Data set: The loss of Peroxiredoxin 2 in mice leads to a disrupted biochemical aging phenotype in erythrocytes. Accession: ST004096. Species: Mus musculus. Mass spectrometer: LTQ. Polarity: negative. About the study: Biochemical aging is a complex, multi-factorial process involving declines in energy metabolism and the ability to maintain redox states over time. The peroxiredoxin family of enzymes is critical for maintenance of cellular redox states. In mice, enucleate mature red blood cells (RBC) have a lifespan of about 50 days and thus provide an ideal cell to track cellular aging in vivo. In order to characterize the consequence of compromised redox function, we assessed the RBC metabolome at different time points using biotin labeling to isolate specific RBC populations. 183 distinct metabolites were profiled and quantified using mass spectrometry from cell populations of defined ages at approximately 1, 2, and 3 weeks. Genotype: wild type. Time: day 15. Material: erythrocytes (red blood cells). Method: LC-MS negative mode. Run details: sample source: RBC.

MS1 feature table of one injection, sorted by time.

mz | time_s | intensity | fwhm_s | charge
539.3 | 309 | 2.1e3 | 2 | -
845.4 | 309 | 2.0e3 | 9 | -
750.3 | 309 | 1.6e3 | 3 | 1
197.1 | 310 | 8.9e3 | 11 | -
432.2 | 310 | 6.5e3 | 2 | -
424.4 | 310 | 6.0e3 | 2 | -
371.6 | 310 | 4.8e3 | 3 | -
904.1 | 310 | 1.7e3 | 4 | -
492.9 | 310 | 1.5e3 | 5 | -
774.3 | 310 | 1.3e3 | 6 | -
503.5 | 310 | 1.3e3 | 6 | -
266.4 | 310 | 1.5e4 | 2 | -
726.2 | 310 | 1.4e4 | 2 | 1
378.1 | 310 | 9.6e3 | 3 | -
264.4 | 310 | 6.6e3 | 4 | -
324.6 | 310 | 3.8e3 | 3 | -
425.4 | 310 | 3.4e3 | 3 | -
656.1 | 310 | 3.2e3 | 2 | -
308.3 | 310 | 2.8e3 | 2 | -
436.5 | 310 | 2.5e3 | 6 | -
502.3 | 310 | 1.8e3 | 6 | -
291.2 | 311 | 1.3e4 | 3 | -
756.2 | 311 | 8.0e3 | 2 | 1
329.5 | 311 | 6.1e3 | 4 | -
876.6 | 311 | 2.8e3 | 6 | -
471.3 | 311 | 2.8e3 | 3 | -
448.2 | 311 | 2.3e3 | 3 | -
834.3 | 311 | 2.1e3 | 7 | -
821.4 | 311 | 2.1e3 | 5 | -
724.1 | 311 | 2.0e3 | 4 | -
509.4 | 311 | 2.0e3 | 3 | -
927.9 | 311 | 1.3e3 | 3 | -
545.2 | 311 | 1.3e3 | 6 | -
290.2 | 311 | 1.5e4 | 2 | -
328.6 | 311 | 7.6e3 | 8 | -
413.7 | 311 | 3.4e3 | 4 | -
408.5 | 311 | 3.3e3 | 7 | -
288.2 | 311 | 3.2e3 | 5 | -
498.4 | 311 | 1.5e3 | 2 | -
511.4 | 311 | 1.5e3 | 3 | -
797.6 | 311 | 1.3e3 | 4 | -
355.2 | 312 | 1.3e4 | 3 | -
457.2 | 312 | 5.1e3 | 3 | -
488.3 | 312 | 4.2e3 | 4 | -
441.4 | 312 | 3.2e3 | 2 | -
574.6 | 312 | 3.1e3 | 2 | -
492.4 | 312 | 2.8e3 | 2 | -
421.4 | 312 | 2.5e3 | 5 | -
710.3 | 312 | 2.2e3 | 2 | -
550.7 | 312 | 2.2e3 | 5 | -
658.3 | 312 | 2.2e3 | 6 | -
555.7 | 312 | 1.7e3 | 6 | -
604.5 | 312 | 1.3e3 | 4 | -
922.6 | 312 | 1.3e3 | 3 | -
306.3 | 312 | 6.5e3 | 3 | -
447.2 | 312 | 4.3e3 | 2 | -
459.3 | 312 | 3.6e3 | 3 | -
274.5 | 312 | 2.9e3 | 2 | -
584.3 | 312 | 2.8e3 | 5 | -
883.9 | 312 | 2.6e3 | 5 | -
372.7 | 312 | 1.3e4 | 7 | 1
223.2 | 312 | 8.9e3 | 2 | -
221.3 | 312 | 8.4e3 | 3 | -
385.2 | 312 | 6.9e3 | 5 | -
156.3 | 312 | 4.4e3 | 11 | -
287.2 | 312 | 4.0e3 | 5 | -
846.1 | 312 | 3.6e3 | 5 | -
461.4 | 312 | 3.6e3 | 3 | -
625.3 | 312 | 1.4e3 | 3 | -
770.2 | 313 | 1.1e4 | 2 | -
424.8 | 313 | 1.1e4 | 1 | -
384.5 | 313 | 9.3e3 | 2 | -
808.1 | 313 | 8.3e3 | 6 | 1
406.2 | 313 | 7.8e3 | 2 | -
463.2 | 313 | 6.9e3 | 4 | -
426.5 | 313 | 5.7e3 | 4 | -
440.4 | 313 | 4.1e3 | 3 | -
679.1 | 313 | 3.6e3 | 2 | -
772.3 | 313 | 3.4e3 | 3 | -
483.3 | 313 | 3.4e3 | 2 | -
524.0 | 313 | 2.5e3 | 4 | -
782.2 | 313 | 1.3e3 | 3 | -
362.5 | 313 | 1.0e4 | 2 | -
309.3 | 313 | 8.0e3 | 4 | -
245.1 | 313 | 5.8e3 | 4 | -
477.1 | 313 | 5.6e3 | 4 | -
394.6 | 313 | 4.4e3 | 5 | -
351.2 | 313 | 3.9e3 | 12 | -
859.4 | 313 | 3.7e3 | 3 | -
877.6 | 313 | 3.6e3 | 5 | -
776.3 | 313 | 3.1e3 | 4 | -
475.6 | 313 | 2.5e3 | 5 | -
740.5 | 313 | 2.2e3 | 6 | -
805.9 | 313 | 2.2e3 | 4 | -
556.4 | 313 | 1.8e3 | 4 | -
747.5 | 313 | 1.8e3 | 5 | -
482.4 | 313 | 1.6e3 | 4 | -
597.2 | 313 | 1.3e3 | 4 | -
576.4 | 313 | 1.3e3 | 3 | -
322.4 | 314 | 1.3e4 | 3 | -
